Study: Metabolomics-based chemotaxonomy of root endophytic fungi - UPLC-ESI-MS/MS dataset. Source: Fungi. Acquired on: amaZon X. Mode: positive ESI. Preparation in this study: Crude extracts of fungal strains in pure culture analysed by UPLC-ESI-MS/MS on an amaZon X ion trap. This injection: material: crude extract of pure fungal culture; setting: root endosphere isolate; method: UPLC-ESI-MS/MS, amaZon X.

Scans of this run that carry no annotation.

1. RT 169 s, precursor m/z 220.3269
134.887 <6>;
149.075 <4>;
158.147 <8>;
159.024 <22>;
160.928 <11>;
161.173 <5>;
175.147 <6>;
176.021 <14>;
187.991 <11>;
189.960 <7>;
191.241 <6>;
191.991 <7>;
192.245 <10>;
200.934 <100>;
201.157 <7>;
201.951 <40>;
202.103 <28>;
218.771 <11>

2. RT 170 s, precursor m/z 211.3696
107.048 <11>;
145.083 <12>;
147.146 <15>;
151.178 <27>;
153.111 <25>;
155.140 <13>;
165.052 <15>;
173.177 <25>;
174.959 <30>;
183.115 <41>;
191.020 <60>;
191.897 <100>;
192.960 <27>;
193.225 <22>

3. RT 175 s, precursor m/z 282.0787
123.066 <6>;
149.060 <3>;
163.181 <4>;
180.018 <16>;
205.085 <100>;
206.074 <16>;
220.058 <8>;
221.094 <12>;
222.049 <5>;
231.027 <9>;
232.065 <5>;
235.044 <5>;
245.139 <8>;
247.218 <13>;
258.014 <4>;
263.091 <53>;
264.127 <10>;
265.243 <10>

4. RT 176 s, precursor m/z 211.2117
107.084 <37>;
119.082 <62>;
124.022 <75>;
132.928 <27>;
138.156 <33>;
138.959 <32>;
147.153 <100>;
148.983 <61>;
149.185 <53>;
155.115 <89>;
161.084 <92>;
182.991 <55>;
183.220 <93>;
190.966 <90>;
191.132 <30>;
191.854 <71>;
192.064 <66>;
193.874 <50>

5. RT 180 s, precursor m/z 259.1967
103.053 <24>;
122.053 <21>;
125.134 <23>;
130.053 <25>;
142.116 <27>;
173.985 <100>;
179.178 <35>;
186.998 <31>;
198.049 <36>;
200.209 <26>;
201.178 <27>;
230.834 <28>;
239.113 <21>;
240.004 <19>;
240.270 <22>;
241.161 <50>;
241.938 <26>;
248.881 <37>

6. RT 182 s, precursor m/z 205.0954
116.959 <12>;
144.061 <100>;
145.150 <23>;
147.084 <19>;
149.012 <43>;
154.928 <17>;
158.084 <15>;
169.084 <7>;
172.991 <13>;
174.147 <22>;
175.829 <2>;
184.959 <13>;
185.952 <25>;
186.196 <8>;
186.833 <71>

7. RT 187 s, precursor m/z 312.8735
132.990 <42>;
148.118 <36>;
161.204 <42>;
177.010 <100>;
182.959 <42>;
187.992 <87>;
197.094 <35>;
205.052 <50>;
235.074 <37>;
238.866 <57>;
251.983 <44>;
269.754 <37>;
284.741 <59>;
285.116 <42>;
292.899 <54>;
294.958 <35>;
296.200 <42>;
297.199 <73>

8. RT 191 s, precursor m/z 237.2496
108.057 <3>;
118.072 <100>;
149.980 <6>;
172.961 <2>;
176.971 <3>;
191.002 <5>;
195.061 <21>;
219.110 <14>

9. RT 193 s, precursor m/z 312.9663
109.145 <24>;
123.102 <25>;
135.152 <34>;
148.961 <24>;
177.991 <28>;
187.057 <37>;
227.241 <25>;
234.867 <36>;
253.213 <39>;
267.178 <25>;
279.114 <28>;
283.207 <26>;
290.911 <37>;
293.073 <100>;
293.997 <41>;
295.023 <39>;
296.040 <63>;
297.171 <26>

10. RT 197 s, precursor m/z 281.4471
153.024 <4>;
163.142 <3>;
180.040 <17>;
205.079 <100>;
206.099 <21>;
220.049 <20>;
220.994 <5>;
231.028 <17>;
232.039 <4>;
235.029 <3>;
236.100 <4>;
247.220 <16>;
253.037 <4>;
257.972 <5>;
263.086 <23>;
263.977 <6>;
264.910 <3>;
265.191 <13>

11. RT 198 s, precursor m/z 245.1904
111.114 <17>;
113.071 <17>;
120.081 <100>;
159.021 <12>;
169.038 <51>;
181.031 <13>;
183.177 <15>;
185.143 <18>;
188.959 <16>;
199.093 <28>;
208.928 <24>;
215.121 <60>;
217.145 <55>;
221.959 <17>;
224.272 <21>;
225.065 <32>;
226.958 <29>;
227.153 <42>

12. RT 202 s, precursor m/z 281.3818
109.050 <5>;
135.138 <3>;
149.162 <4>;
163.160 <5>;
180.027 <18>;
205.078 <100>;
206.103 <11>;
220.048 <33>;
220.990 <6>;
221.150 <4>;
223.063 <7>;
231.024 <16>;
235.057 <5>;
245.153 <6>;
247.229 <25>;
263.061 <32>;
264.036 <6>;
265.206 <9>

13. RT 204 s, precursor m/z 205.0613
132.990 <7>;
143.146 <5>;
144.065 <100>;
146.176 <11>;
148.960 <8>;
159.209 <11>;
174.985 <2>;
177.177 <5>;
177.989 <5>;
180.928 <8>;
184.990 <5>;
185.881 <19>;
187.042 <80>

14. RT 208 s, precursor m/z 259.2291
144.162 <23>;
160.022 <25>;
167.010 <24>;
173.954 <100>;
175.178 <30>;
181.115 <26>;
187.074 <40>;
198.046 <42>;
199.091 <25>;
211.847 <37>;
212.153 <22>;
221.209 <51>;
223.866 <24>;
231.127 <46>;
240.193 <73>;
241.046 <23>;
241.991 <24>;
247.022 <23>

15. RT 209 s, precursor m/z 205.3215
143.112 <23>;
144.066 <51>;
145.108 <45>;
147.162 <9>;
148.052 <9>;
149.007 <20>;
157.204 <3>;
161.022 <9>;
170.114 <6>;
186.088 <17>;
186.859 <100>;
203.021 <8>

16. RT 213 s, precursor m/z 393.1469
204.079 <2>;
216.070 <37>;
217.098 <5>;
300.074 <100>;
301.084 <19>;
333.107 <8>;
342.055 <3>;
343.102 <9>;
361.103 <22>;
362.034 <3>;
375.089 <34>;
376.090 <6>

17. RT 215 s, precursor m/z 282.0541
123.148 <4>;
135.152 <6>;
145.002 <5>;
147.024 <18>;
149.119 <4>;
179.125 <4>;
180.059 <13>;
188.038 <5>;
205.075 <100>;
206.149 <13>;
220.063 <15>;
221.034 <5>;
231.076 <19>;
234.955 <7>;
247.238 <18>;
263.067 <47>;
264.126 <10>;
265.226 <20>

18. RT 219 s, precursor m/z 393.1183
149.005 <17>;
216.026 <27>;
251.066 <13>;
260.863 <11>;
265.164 <7>;
268.143 <16>;
269.196 <9>;
281.143 <7>;
300.113 <100>;
301.051 <16>;
333.050 <15>;
343.034 <11>;
361.049 <30>;
362.046 <9>;
374.079 <7>;
375.097 <42>;
376.188 <9>;
377.301 <18>

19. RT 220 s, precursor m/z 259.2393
121.148 <28>;
150.116 <29>;
171.115 <38>;
173.140 <37>;
173.980 <46>;
187.074 <62>;
195.035 <92>;
199.057 <54>;
205.084 <25>;
207.044 <97>;
210.897 <38>;
225.249 <31>;
229.147 <49>;
239.103 <33>;
240.015 <46>;
240.298 <46>;
241.021 <100>;
242.026 <33>

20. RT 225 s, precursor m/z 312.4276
117.132 <10>;
145.067 <81>;
146.085 <3>;
175.048 <7>;
176.142 <4>;
177.028 <100>;
178.033 <12>;
188.026 <69>;
189.075 <7>;
205.951 <4>;
293.095 <2>;
295.117 <5>

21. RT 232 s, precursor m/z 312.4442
107.147 <8>;
145.061 <100>;
146.051 <11>;
148.989 <11>;
177.121 <81>;
187.045 <8>;
188.072 <71>;
188.874 <9>;
205.003 <9>;
238.135 <12>;
252.977 <11>;
277.191 <19>;
279.960 <9>;
283.319 <12>;
293.115 <32>;
295.160 <22>;
296.105 <10>;
301.995 <10>

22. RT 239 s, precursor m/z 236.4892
111.036 <12>;
118.053 <36>;
123.053 <9>;
149.025 <31>;
151.000 <23>;
161.047 <16>;
175.074 <27>;
178.114 <10>;
184.803 <9>;
189.189 <12>;
190.098 <17>;
191.104 <24>;
192.075 <44>;
193.016 <43>;
195.023 <10>;
207.019 <13>;
216.007 <100>;
217.101 <67>

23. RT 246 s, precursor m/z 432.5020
221.102 <3>;
249.007 <3>;
368.991 <2>;
372.046 <3>;
384.866 <2>;
387.078 <2>;
391.849 <3>;
397.154 <4>;
398.114 <3>;
403.122 <61>;
404.151 <15>;
408.673 <2>;
410.162 <2>;
412.092 <4>;
413.050 <6>;
414.019 <4>;
415.183 <100>;
416.129 <18>

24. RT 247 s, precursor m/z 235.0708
133.959 <8>;
161.051 <22>;
162.168 <9>;
173.135 <6>;
175.887 <6>;
176.034 <6>;
177.058 <6>;
178.959 <6>;
187.062 <13>;
187.216 <8>;
191.090 <34>;
193.131 <10>;
205.066 <37>;
215.072 <87>;
215.994 <7>;
217.050 <100>;
218.033 <6>;
218.953 <8>

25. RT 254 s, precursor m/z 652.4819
227.100 <8>;
244.077 <93>;
245.147 <8>;
381.239 <8>;
409.224 <13>;
440.207 <100>;
441.185 <19>;
442.151 <2>;
506.323 <4>;
509.084 <2>;
519.866 <2>;
606.825 <3>;
614.821 <4>;
615.617 <2>;
616.831 <2>;
633.828 <4>;
635.484 <2>

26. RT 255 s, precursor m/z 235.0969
111.056 <8>;
125.088 <18>;
149.085 <4>;
151.022 <100>;
159.013 <8>;
187.035 <5>;
188.115 <4>;
189.195 <7>;
191.030 <10>;
193.038 <22>;
198.991 <4>;
203.208 <4>;
205.008 <8>;
205.836 <3>;
207.030 <5>;
215.109 <19>;
217.045 <44>;
219.997 <4>

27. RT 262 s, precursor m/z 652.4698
244.118 <77>;
245.074 <32>;
409.261 <18>;
427.207 <17>;
440.166 <100>;
441.241 <32>;
469.111 <17>;
501.954 <13>;
592.002 <13>;
614.995 <34>;
615.853 <27>;
616.893 <18>;
627.908 <20>;
631.228 <18>;
632.954 <27>;
633.874 <26>;
634.082 <13>;
635.023 <26>

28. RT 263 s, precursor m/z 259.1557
121.149 <15>;
129.116 <21>;
173.992 <93>;
187.021 <22>;
188.975 <34>;
191.009 <34>;
194.787 <18>;
215.959 <18>;
220.959 <16>;
223.054 <17>;
229.209 <58>;
231.067 <100>;
232.022 <15>;
238.989 <37>;
240.109 <51>;
241.056 <43>;
242.272 <16>;
248.148 <26>

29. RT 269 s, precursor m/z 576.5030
183.119 <18>;
183.226 <3>;
211.118 <28>;
212.153 <7>;
223.136 <10>;
251.135 <42>;
252.117 <12>;
326.148 <96>;
327.132 <13>;
348.241 <3>;
392.166 <3>;
433.155 <5>;
439.143 <4>;
439.320 <5>;
461.240 <100>;
462.179 <25>;
463.159 <7>;
558.246 <9>

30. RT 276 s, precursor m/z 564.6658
209.157 <5>;
309.190 <3>;
322.250 <18>;
327.170 <2>;
413.007 <3>;
435.304 <47>;
453.323 <4>;
476.100 <3>;
500.156 <2>;
519.007 <4>;
529.053 <3>;
529.960 <4>;
539.270 <3>;
545.062 <7>;
545.895 <2>;
546.054 <3>;
547.243 <60>;
548.345 <100>

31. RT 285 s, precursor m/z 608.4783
309.104 <9>;
312.134 <15>;
484.937 <5>;
541.006 <5>;
547.120 <7>;
558.983 <6>;
560.764 <11>;
562.924 <5>;
572.847 <5>;
573.787 <6>;
586.115 <5>;
588.708 <6>;
589.057 <6>;
590.130 <9>;
591.232 <100>;
592.258 <20>;
597.914 <5>;
599.560 <5>

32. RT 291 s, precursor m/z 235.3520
109.084 <6>;
121.138 <14>;
123.045 <8>;
133.085 <12>;
147.125 <6>;
149.103 <5>;
175.193 <7>;
177.122 <39>;
189.808 <5>;
190.136 <6>;
191.003 <100>;
197.130 <6>;
198.991 <5>;
205.113 <19>;
207.033 <6>;
215.103 <12>;
216.087 <5>;
217.073 <24>

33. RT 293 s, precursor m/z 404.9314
245.101 <56>;
246.141 <10>;
247.239 <29>;
248.165 <9>;
251.112 <16>;
263.141 <86>;
264.166 <10>;
265.118 <99>;
266.188 <9>;
317.110 <9>;
343.008 <11>;
357.165 <9>;
359.210 <26>;
360.147 <10>;
385.174 <78>;
386.094 <18>;
387.150 <100>;
388.231 <29>

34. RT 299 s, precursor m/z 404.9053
245.134 <25>;
246.172 <3>;
247.158 <10>;
248.184 <2>;
263.144 <10>;
265.192 <7>;
303.144 <5>;
313.091 <6>;
319.135 <2>;
331.127 <7>;
335.105 <3>;
367.187 <4>;
385.207 <45>;
386.194 <10>;
387.173 <100>;
388.159 <23>

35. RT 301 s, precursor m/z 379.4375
195.144 <11>;
203.780 <12>;
219.107 <13>;
237.027 <13>;
251.030 <15>;
265.092 <12>;
307.130 <16>;
309.165 <12>;
325.161 <24>;
329.182 <19>;
343.136 <65>;
343.989 <12>;
347.115 <12>;
351.079 <12>;
360.167 <38>;
361.161 <100>;
363.073 <22>;
369.397 <13>

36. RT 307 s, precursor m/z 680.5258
205.092 <8>;
249.061 <11>;
265.157 <5>;
309.126 <6>;
353.134 <9>;
397.150 <6>;
399.183 <5>;
441.159 <8>;
485.143 <6>;
547.195 <8>;
575.208 <7>;
635.292 <70>;
636.238 <18>;
644.958 <10>;
661.422 <12>;
662.421 <6>;
663.243 <100>;
664.274 <16>

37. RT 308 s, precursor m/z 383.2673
189.134 <4>;
191.107 <2>;
221.099 <2>;
249.107 <2>;
293.186 <2>;
311.180 <11>;
312.178 <3>;
327.229 <2>;
329.196 <39>;
330.197 <9>;
345.202 <9>;
346.141 <4>;
347.218 <100>;
348.165 <16>;
363.159 <21>;
364.151 <4>;
365.181 <46>;
366.164 <6>

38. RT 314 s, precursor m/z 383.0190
189.112 <4>;
191.093 <5>;
205.084 <4>;
221.127 <6>;
225.089 <6>;
285.031 <5>;
305.150 <5>;
309.133 <6>;
310.185 <5>;
327.157 <20>;
328.180 <5>;
329.167 <16>;
345.185 <24>;
346.165 <6>;
347.206 <61>;
363.185 <100>;
364.146 <25>;
365.144 <52>

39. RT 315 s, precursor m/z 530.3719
229.086 <100>;
230.107 <10>;
246.093 <5>;
294.020 <5>;
302.105 <30>;
376.154 <36>;
377.170 <20>;
399.069 <6>;
451.867 <5>;
470.998 <6>;
494.062 <7>;
495.205 <5>;
511.248 <5>;
512.060 <10>;
512.226 <8>;
512.370 <5>;
513.162 <14>;
514.128 <10>

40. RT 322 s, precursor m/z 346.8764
147.141 <8>;
187.170 <11>;
189.173 <12>;
203.098 <7>;
205.070 <8>;
217.070 <9>;
221.096 <16>;
231.097 <11>;
265.095 <9>;
269.137 <7>;
287.133 <16>;
293.156 <21>;
309.193 <19>;
311.165 <42>;
327.142 <85>;
328.212 <20>;
329.173 <100>;
330.165 <7>

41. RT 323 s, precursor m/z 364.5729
123.093 <3>;
147.159 <4>;
187.183 <9>;
189.185 <8>;
191.124 <3>;
205.151 <4>;
221.143 <5>;
249.135 <4>;
259.133 <4>;
287.154 <4>;
293.190 <8>;
311.190 <28>;
327.161 <8>;
329.200 <77>;
344.207 <4>;
345.188 <18>;
346.187 <4>;
347.172 <100>

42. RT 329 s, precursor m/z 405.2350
245.117 <2>;
246.205 <2>;
247.151 <100>;
248.097 <15>;
249.142 <4>;
265.188 <6>;
359.156 <3>;
369.184 <3>;
385.178 <4>;
387.126 <29>;
388.153 <7>;
389.104 <4>

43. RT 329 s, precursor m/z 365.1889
147.133 <4>;
187.182 <5>;
189.159 <5>;
191.031 <3>;
219.106 <2>;
221.147 <3>;
243.086 <2>;
293.162 <5>;
294.187 <2>;
311.195 <16>;
312.172 <3>;
327.136 <4>;
329.187 <60>;
330.202 <15>;
345.179 <12>;
346.140 <3>;
347.176 <100>;
348.176 <20>

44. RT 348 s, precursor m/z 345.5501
187.154 <6>;
201.167 <3>;
211.226 <3>;
215.177 <11>;
221.100 <4>;
263.127 <6>;
285.146 <5>;
287.192 <6>;
289.109 <6>;
291.139 <4>;
299.159 <5>;
300.177 <5>;
303.149 <12>;
309.143 <22>;
310.191 <6>;
327.176 <100>;
328.160 <21>;
329.135 <4>

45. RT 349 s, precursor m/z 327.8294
187.164 <38>;
197.092 <12>;
211.069 <12>;
213.140 <13>;
241.167 <17>;
251.108 <36>;
253.071 <15>;
263.112 <22>;
269.131 <22>;
271.129 <28>;
273.105 <26>;
281.229 <16>;
285.087 <11>;
291.119 <32>;
299.144 <11>;
309.166 <100>;
310.079 <14>;
311.122 <23>

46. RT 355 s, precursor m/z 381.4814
131.159 <7>;
145.100 <7>;
173.099 <11>;
175.159 <5>;
191.125 <43>;
192.099 <5>;
193.130 <13>;
211.167 <21>;
212.226 <3>;
259.088 <4>;
277.092 <11>;
278.063 <3>;
309.134 <4>;
327.191 <9>;
345.165 <18>;
346.207 <5>;
363.172 <100>;
364.162 <17>

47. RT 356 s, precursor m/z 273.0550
182.998 <28>;
194.990 <9>;
196.867 <9>;
199.078 <12>;
204.941 <29>;
211.069 <100>;
225.057 <52>;
226.866 <13>;
227.098 <14>;
228.960 <12>;
231.102 <12>;
235.093 <20>;
243.146 <33>;
253.117 <54>;
254.057 <14>;
255.114 <52>;
256.178 <25>;
258.031 <19>

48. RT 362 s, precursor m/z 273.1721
177.042 <35>;
197.059 <28>;
205.001 <63>;
211.133 <52>;
212.205 <26>;
213.080 <29>;
213.967 <25>;
224.924 <30>;
226.131 <46>;
227.076 <64>;
229.056 <38>;
237.147 <46>;
243.009 <28>;
252.899 <25>;
253.131 <100>;
253.958 <35>;
254.122 <29>;
255.120 <66>

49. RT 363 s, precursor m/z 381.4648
173.086 <7>;
175.096 <7>;
187.129 <5>;
191.089 <17>;
193.132 <11>;
211.138 <14>;
259.071 <18>;
309.143 <9>;
326.124 <5>;
327.150 <17>;
328.135 <6>;
344.179 <10>;
345.133 <46>;
346.175 <6>;
362.211 <10>;
363.149 <100>;
364.125 <18>;
365.011 <7>

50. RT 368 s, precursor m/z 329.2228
119.137 <6>;
141.022 <7>;
147.165 <12>;
187.138 <15>;
189.158 <10>;
203.133 <6>;
221.078 <24>;
229.157 <6>;
247.127 <9>;
251.095 <11>;
255.119 <8>;
269.142 <7>;
273.086 <19>;
283.194 <8>;
293.169 <33>;
294.146 <7>;
311.166 <100>;
312.177 <24>

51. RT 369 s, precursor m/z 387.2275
162.992 <3>;
229.135 <51>;
230.118 <7>;
247.112 <4>;
367.111 <4>;
369.143 <100>;
370.167 <28>

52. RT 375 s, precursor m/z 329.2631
187.105 <17>;
189.193 <8>;
221.122 <15>;
237.105 <9>;
247.074 <10>;
251.172 <9>;
253.111 <9>;
255.112 <7>;
259.015 <12>;
267.140 <9>;
269.141 <9>;
271.085 <8>;
273.125 <18>;
293.149 <38>;
309.162 <27>;
310.126 <8>;
311.144 <100>;
312.077 <9>

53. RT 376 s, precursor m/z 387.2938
163.096 <4>;
229.107 <40>;
230.131 <3>;
245.082 <6>;
246.077 <3>;
247.136 <9>;
248.174 <3>;
329.181 <4>;
351.150 <4>;
367.140 <3>;
368.184 <4>;
369.166 <100>;
370.149 <21>

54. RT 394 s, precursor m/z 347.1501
147.125 <7>;
187.173 <9>;
189.183 <7>;
201.224 <3>;
203.101 <4>;
221.088 <7>;
249.204 <4>;
273.178 <7>;
287.166 <4>;
289.126 <5>;
291.116 <12>;
293.152 <7>;
309.176 <4>;
311.174 <21>;
327.199 <18>;
328.201 <4>;
329.195 <100>;
330.228 <13>

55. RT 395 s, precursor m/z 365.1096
187.106 <3>;
189.169 <4>;
221.118 <2>;
249.155 <3>;
311.166 <7>;
327.152 <3>;
329.172 <53>;
330.205 <9>;
345.197 <7>;
347.185 <100>;
348.197 <10>

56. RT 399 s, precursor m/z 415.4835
171.167 <4>;
189.133 <2>;
199.126 <10>;
210.178 <2>;
217.133 <5>;
238.169 <13>;
302.129 <100>;
303.129 <18>;
304.040 <2>;
312.138 <67>;
313.130 <13>;
330.124 <11>;
331.151 <2>;
358.186 <7>;
397.193 <3>

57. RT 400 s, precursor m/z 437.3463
211.058 <10>;
323.134 <3>;
380.121 <8>;
393.166 <3>;
401.150 <100>;
402.138 <25>;
403.158 <4>;
409.184 <6>;
419.173 <13>;
420.119 <3>

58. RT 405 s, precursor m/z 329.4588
141.145 <7>;
145.137 <10>;
147.080 <16>;
185.113 <7>;
187.183 <15>;
189.161 <10>;
199.128 <8>;
201.189 <8>;
203.125 <10>;
251.174 <14>;
265.067 <10>;
269.161 <13>;
273.103 <12>;
275.138 <8>;
293.143 <57>;
294.148 <13>;
311.176 <100>;
312.145 <33>

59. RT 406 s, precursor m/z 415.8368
134.144 <10>;
199.143 <3>;
219.106 <11>;
238.192 <4>;
302.120 <20>;
303.163 <4>;
304.130 <100>;
312.121 <11>;
313.097 <4>;
314.139 <3>;
329.178 <4>;
330.209 <4>;
360.139 <4>

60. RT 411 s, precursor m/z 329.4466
141.072 <7>;
145.118 <8>;
147.134 <16>;
183.110 <7>;
187.095 <15>;
189.200 <11>;
201.098 <8>;
209.101 <6>;
237.152 <11>;
247.141 <11>;
251.143 <12>;
255.137 <16>;
273.126 <22>;
275.142 <12>;
293.146 <45>;
294.159 <9>;
311.168 <100>;
312.138 <28>

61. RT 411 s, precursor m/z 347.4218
221.135 <2>;
273.158 <3>;
293.178 <4>;
311.189 <12>;
312.150 <5>;
329.182 <100>;
330.194 <22>

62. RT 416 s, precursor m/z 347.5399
221.118 <7>;
251.113 <4>;
293.197 <3>;
311.207 <11>;
312.182 <3>;
329.163 <100>;
330.157 <22>;
331.203 <2>

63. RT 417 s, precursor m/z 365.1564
123.085 <5>;
201.091 <7>;
221.125 <9>;
223.166 <8>;
235.192 <4>;
291.141 <9>;
309.149 <14>;
310.196 <5>;
311.217 <17>;
317.186 <8>;
327.214 <25>;
328.169 <7>;
329.175 <100>;
330.180 <15>;
345.179 <84>;
346.176 <13>;
347.154 <49>;
348.167 <8>

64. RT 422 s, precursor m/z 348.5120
123.086 <4>;
185.107 <8>;
187.114 <4>;
203.091 <14>;
209.166 <4>;
215.085 <5>;
221.114 <42>;
225.141 <4>;
233.102 <5>;
251.130 <18>;
265.180 <3>;
293.164 <3>;
295.172 <8>;
311.229 <11>;
313.167 <9>;
329.187 <100>;
330.169 <20>;
331.210 <18>

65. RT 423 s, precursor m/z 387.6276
163.034 <16>;
170.046 <2>;
229.157 <100>;
230.125 <12>;
231.136 <34>;
245.072 <2>;
246.061 <4>;
247.102 <7>;
249.265 <3>;
271.071 <2>;
324.127 <2>;
327.154 <5>;
341.232 <7>;
347.130 <2>;
368.178 <5>;
369.144 <70>;
370.165 <18>;
371.155 <41>

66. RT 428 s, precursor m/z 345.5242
145.148 <8>;
147.106 <5>;
185.159 <5>;
187.146 <6>;
205.142 <6>;
217.155 <5>;
251.127 <6>;
269.119 <7>;
281.133 <8>;
287.145 <83>;
288.140 <17>;
291.159 <14>;
299.146 <12>;
309.173 <38>;
310.150 <10>;
327.155 <100>;
328.180 <21>;
329.112 <6>

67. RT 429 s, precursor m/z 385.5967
163.014 <51>;
227.112 <100>;
228.075 <13>;
229.143 <24>;
245.045 <6>;
339.024 <4>;
340.201 <2>;
367.174 <84>;
368.158 <16>;
369.237 <7>

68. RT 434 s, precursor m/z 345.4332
145.167 <13>;
147.133 <6>;
187.172 <6>;
203.113 <6>;
217.162 <6>;
249.183 <6>;
269.119 <6>;
281.163 <6>;
287.129 <78>;
288.134 <12>;
291.151 <12>;
299.156 <16>;
309.158 <47>;
310.178 <6>;
311.169 <8>;
325.146 <6>;
327.175 <100>;
328.153 <24>

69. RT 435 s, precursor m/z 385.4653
163.005 <33>;
164.038 <5>;
227.116 <100>;
228.056 <9>;
229.099 <24>;
243.002 <3>;
245.034 <6>;
247.095 <3>;
321.050 <3>;
322.107 <4>;
339.195 <7>;
341.220 <5>;
348.211 <3>;
349.319 <5>;
366.240 <4>;
367.141 <86>;
368.145 <15>;
369.141 <15>

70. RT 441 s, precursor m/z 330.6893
145.147 <14>;
147.132 <10>;
187.151 <21>;
189.117 <17>;
201.126 <15>;
203.118 <9>;
221.175 <8>;
235.160 <9>;
247.103 <9>;
251.123 <11>;
253.172 <8>;
273.146 <18>;
285.215 <13>;
293.166 <24>;
295.202 <26>;
311.175 <100>;
312.159 <18>;
313.153 <40>

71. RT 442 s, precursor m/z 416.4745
225.165 <5>;
229.103 <10>;
237.150 <7>;
302.127 <12>;
304.067 <6>;
312.152 <13>;
354.239 <7>;
357.214 <7>;
370.203 <24>;
371.240 <13>;
380.200 <33>;
381.172 <12>;
385.153 <42>;
386.153 <6>;
397.160 <10>;
398.200 <100>;
399.164 <44>;
400.168 <5>

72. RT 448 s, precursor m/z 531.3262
217.048 <16>;
218.018 <4>;
245.023 <5>;
259.019 <100>;
260.065 <12>;
272.997 <43>;
274.016 <9>;
443.073 <5>;
445.036 <15>;
446.048 <7>;
463.082 <4>;
466.985 <10>;
469.034 <4>;
485.046 <12>;
486.019 <4>;
494.936 <4>;
513.024 <11>;
514.015 <6>

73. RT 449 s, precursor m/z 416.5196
152.052 <5>;
170.121 <4>;
210.120 <14>;
213.131 <6>;
225.203 <4>;
326.254 <7>;
330.155 <8>;
336.178 <16>;
337.214 <5>;
354.177 <20>;
355.237 <5>;
362.211 <5>;
370.244 <64>;
371.226 <21>;
380.217 <79>;
381.206 <23>;
398.180 <100>;
399.201 <26>

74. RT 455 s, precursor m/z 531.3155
217.063 <13>;
259.026 <100>;
260.051 <10>;
273.001 <46>;
274.026 <7>;
370.299 <5>;
445.083 <24>;
446.033 <5>;
454.046 <5>;
468.054 <6>;
469.017 <5>;
485.008 <8>;
487.150 <8>;
495.013 <6>;
512.153 <8>;
513.121 <20>;
514.007 <9>;
515.164 <14>
